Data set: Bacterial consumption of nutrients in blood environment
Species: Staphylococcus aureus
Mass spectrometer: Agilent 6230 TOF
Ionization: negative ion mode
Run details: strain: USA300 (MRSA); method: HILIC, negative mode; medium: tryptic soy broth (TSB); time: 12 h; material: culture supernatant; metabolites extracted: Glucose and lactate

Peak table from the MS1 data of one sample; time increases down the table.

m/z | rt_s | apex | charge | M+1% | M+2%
303.680 | 50 | 1.3e4 | - | - | -
387.022 | 50 | 1.3e4 | - | - | -
245.756 | 50 | 1.1e4 | - | - | -
410.067 | 50 | 1.1e4 | 1 | 36 | -
143.912 | 50 | 9.6e3 | - | - | -
240.997 | 50 | 9.1e3 | - | - | -
539.112 | 50 | 9.0e3 | - | - | -
443.735 | 50 | 8.9e3 | - | - | -
329.991 | 50 | 8.7e3 | - | - | -
218.788 | 50 | 8.6e3 | - | - | -
1099.837 | 50 | 8.2e3 | - | - | -
285.706 | 50 | 7.5e3 | - | - | -
665.143 | 50 | 7.1e3 | - | - | -
287.704 | 50 | 7.1e3 | - | - | -
325.965 | 50 | 6.8e3 | - | - | -
192.911 | 50 | 6.6e3 | - | - | -
216.791 | 50 | 6.1e3 | - | - | -
275.988 | 50 | 6.0e3 | - | - | -
164.986 | 50 | 6.0e3 | - | - | -
291.199 | 50 | 5.8e3 | - | - | -
333.023 | 50 | 5.7e3 | - | - | -
377.950 | 50 | 5.6e3 | - | - | -
442.047 | 50 | 5.6e3 | - | - | -
277.182 | 50 | 5.6e3 | - | - | -
357.077 | 51 | 3.9e4 | - | - | -
194.995 | 51 | 2.2e4 | - | - | -
226.760 | 51 | 1.9e4 | - | - | -
525.131 | 51 | 1.8e4 | 1 | 35 | -
355.967 | 51 | 8.5e3 | - | - | -
194.909 | 51 | 7.0e3 | - | - | -
440.045 | 51 | 6.4e3 | - | - | -
400.036 | 51 | 5.6e3 | - | - | -
287.985 | 52 | 2.5e4 | 1 | 17 | -
279.017 | 52 | 2.3e4 | 1 | 15 | -
398.033 | 52 | 1.8e4 | - | - | -
263.068 | 52 | 1.6e4 | - | - | -
344.012 | 52 | 1.2e4 | - | - | -
382.036 | 52 | 9.4e3 | - | - | -
360.007 | 52 | 8.3e3 | - | - | -
314.998 | 52 | 7.6e3 | - | - | -
1101.840 | 52 | 7.3e3 | - | - | -
430.054 | 52 | 7.1e3 | - | - | -
191.001 | 52 | 6.8e3 | - | - | -
359.072 | 52 | 5.9e3 | - | - | -
176.985 | 52 | 5.9e3 | - | - | -
343.018 | 52 | 5.4e3 | - | - | -
399.031 | 52 | 5.2e3 | - | - | -
999.921 | 53 | 2.5e4 | 1 | 27 | 107
332.010 | 53 | 2.2e4 | - | - | -
182.994 | 53 | 7.6e3 | - | - | -
222.991 | 53 | 7.0e3 | - | - | -
317.995 | 53 | 6.7e3 | - | - | -
237.009 | 53 | 6.4e3 | - | - | -
301.887 | 54 | 4.5e4 | - | - | -
303.885 | 54 | 4.1e4 | - | - | -
300.970 | 54 | 1.2e4 | - | - | -
401.785 | 55 | 1.5e4 | - | - | -
264.946 | 55 | 1.0e4 | - | - | -
412.003 | 55 | 9.9e3 | - | - | -
399.788 | 55 | 9.4e3 | - | - | -
266.739 | 55 | 9.1e3 | - | - | -
403.783 | 55 | 8.5e3 | - | - | -
1038.000 | 55 | 7.7e3 | - | - | -
255.735 | 55 | 6.1e3 | - | - | -
355.838 | 55 | 5.2e3 | - | - | -
272.933 | 56 | 2.8e4 | - | - | -
257.732 | 56 | 1.8e4 | - | - | -
308.910 | 56 | 1.6e4 | 1 | 25 | 42
259.730 | 56 | 1.6e4 | - | - | -
301.682 | 56 | 1.1e4 | - | - | -
381.010 | 56 | 8.7e3 | - | - | -
268.739 | 56 | 8.3e3 | - | - | -
305.678 | 56 | 8.3e3 | - | - | -
261.728 | 56 | 6.4e3 | - | - | -
357.836 | 56 | 6.1e3 | - | - | -
309.987 | 57 | 1.1e4 | - | - | -
213.785 | 58 | 1.9e4 | - | - | -
215.780 | 58 | 1.4e4 | - | - | -
402.997 | 58 | 8.7e3 | - | - | -
364.020 | 58 | 5.9e3 | - | - | -
369.007 | 59 | 2.5e4 | - | - | -
264.949 | 59 | 9.0e3 | - | - | -
423.326 | 60 | 1.9e4 | - | - | -
209.807 | 61 | 4.6e4 | - | - | -
207.811 | 61 | 3.4e4 | - | - | -
211.803 | 61 | 2.6e4 | - | - | -
92.927 | 61 | 2.0e4 | - | - | -
96.969 | 61 | 1.7e4 | - | - | -
181.012 | 61 | 1.7e4 | - | - | -
257.130 | 61 | 1.4e4 | - | - | -
176.012 | 61 | 9.7e3 | - | - | -
412.010 | 61 | 7.2e3 | - | - | -
71.014 | 61 | 6.9e3 | - | - | -
388.155 | 61 | 6.8e3 | - | - | -
98.966 | 61 | 6.3e3 | - | - | -
119.985 | 61 | 5.4e3 | - | - | -
210.076 | 62 | 3.6e4 | - | - | -
173.839 | 62 | 2.1e4 | - | - | -
175.838 | 62 | 1.6e4 | - | - | -
189.038 | 62 | 1.6e4 | - | - | -
94.924 | 62 | 1.5e4 | - | - | -
230.969 | 62 | 1.4e4 | - | - | -
218.965 | 62 | 1.0e4 | - | - | -
170.847 | 62 | 8.2e3 | - | - | -
356.178 | 62 | 8.1e3 | - | - | -
410.220 | 63 | 4.4e4 | - | - | -
329.151 | 63 | 3.9e4 | - | - | -
169.833 | 63 | 3.5e4 | - | - | -
167.835 | 63 | 2.5e4 | - | - | -
171.831 | 63 | 2.0e4 | - | - | -
216.074 | 63 | 2.0e4 | - | - | -
242.138 | 63 | 1.8e4 | - | - | -
193.085 | 63 | 1.7e4 | - | - | -
112.038 | 63 | 6.6e3 | - | - | -
137.023 | 64 | 3.3e4 | - | - | -
607.131 | 65 | 4.3e4 | - | - | -
93.034 | 65 | 2.2e4 | - | - | -
201.804 | 65 | 2.0e4 | - | - | -
140.931 | 65 | 9.8e3 | - | - | -
363.025 | 65 | 9.4e3 | - | - | -
1056.932 | 65 | 7.8e3 | - | - | -
199.057 | 65 | 5.7e3 | - | - | -
151.038 | 66 | 3.9e4 | - | - | -
188.034 | 66 | 3.9e4 | - | - | -
321.120 | 66 | 2.6e4 | - | - | -
296.073 | 66 | 2.6e4 | - | - | -
369.120 | 66 | 1.7e4 | - | - | -
223.067 | 66 | 1.2e4 | - | - | -
199.015 | 66 | 1.1e4 | - | - | -
288.106 | 67 | 4.3e4 | - | - | -
204.061 | 67 | 3.9e4 | - | - | -
189.074 | 67 | 3.9e4 | - | - | -
157.046 | 67 | 3.4e4 | - | - | -
234.110 | 67 | 3.0e4 | - | - | -
186.075 | 67 | 2.8e4 | - | - | -
430.165 | 67 | 9.9e3 | - | - | -
100.003 | 67 | 9.9e3 | - | - | -
959.982 | 67 | 7.4e3 | - | - | -
365.205 | 68 | 1.7e4 | - | - | -
301.112 | 68 | 1.7e4 | - | - | -
234.995 | 68 | 1.7e4 | - | - | -
402.140 | 68 | 1.6e4 | - | - | -
180.022 | 68 | 1.5e4 | - | - | -
276.068 | 68 | 1.3e4 | - | - | -
552.197 | 68 | 1.3e4 | - | - | -
525.152 | 68 | 1.3e4 | - | - | -
309.105 | 68 | 1.1e4 | - | - | -
436.163 | 68 | 9.8e3 | - | - | -
580.210 | 68 | 9.8e3 | - | - | -
124.953 | 68 | 7.1e3 | - | - | -
177.074 | 69 | 4.2e4 | - | - | -
456.180 | 69 | 3.7e4 | - | - | -
210.992 | 69 | 2.4e4 | - | - | -
159.028 | 69 | 2.2e4 | - | - | -
213.008 | 69 | 2.0e4 | - | - | -
582.196 | 69 | 1.7e4 | - | - | -
441.120 | 69 | 1.6e4 | - | - | -
575.204 | 69 | 1.5e4 | - | - | -
210.033 | 69 | 1.3e4 | - | - | -
404.138 | 69 | 1.3e4 | - | - | -
363.031 | 69 | 1.3e4 | - | - | -
553.194 | 69 | 1.3e4 | - | - | -
546.205 | 69 | 1.1e4 | - | - | -
488.188 | 69 | 1.0e4 | - | - | -
398.038 | 69 | 9.8e3 | - | - | -
291.054 | 69 | 8.0e3 | - | - | -
419.137 | 70 | 4.4e4 | - | - | -
149.027 | 70 | 4.3e4 | - | - | -
523.126 | 70 | 3.9e4 | - | - | -
185.003 | 70 | 3.9e4 | - | - | -
180.981 | 70 | 3.2e4 | - | - | -
452.101 | 70 | 3.1e4 | - | - | -
1024.005 | 70 | 3.1e4 | - | - | -
617.231 | 70 | 3.0e4 | 1 | 42 | 38
241.000 | 70 | 2.8e4 | - | - | -
182.998 | 70 | 2.6e4 | - | - | -
209.018 | 70 | 2.6e4 | - | - | -
333.124 | 70 | 2.4e4 | - | - | -
356.079 | 70 | 2.2e4 | - | - | -
101.023 | 70 | 2.1e4 | - | - | -
261.032 | 70 | 1.9e4 | - | - | -
142.992 | 70 | 1.9e4 | - | - | -
197.012 | 70 | 1.8e4 | - | - | -
161.007 | 70 | 1.5e4 | - | - | -
532.205 | 70 | 1.3e4 | - | - | -
513.155 | 70 | 1.0e4 | - | - | -
393.128 | 70 | 9.5e3 | - | - | -
137.968 | 70 | 8.8e3 | - | - | -
325.092 | 70 | 8.2e3 | - | - | -
326.076 | 70 | 7.8e3 | - | - | -
502.195 | 70 | 6.9e3 | - | - | -
158.080 | 71 | 3.3e4 | - | - | -
232.030 | 71 | 2.8e4 | - | - | -
210.996 | 71 | 2.4e4 | - | - | -
323.101 | 71 | 1.1e4 | - | - | -
524.155 | 71 | 1.1e4 | - | - | -
256.042 | 72 | 3.5e4 | - | - | -
172.096 | 72 | 3.1e4 | - | - | -
619.038 | 72 | 1.8e4 | - | - | -
361.123 | 72 | 1.6e4 | - | - | -
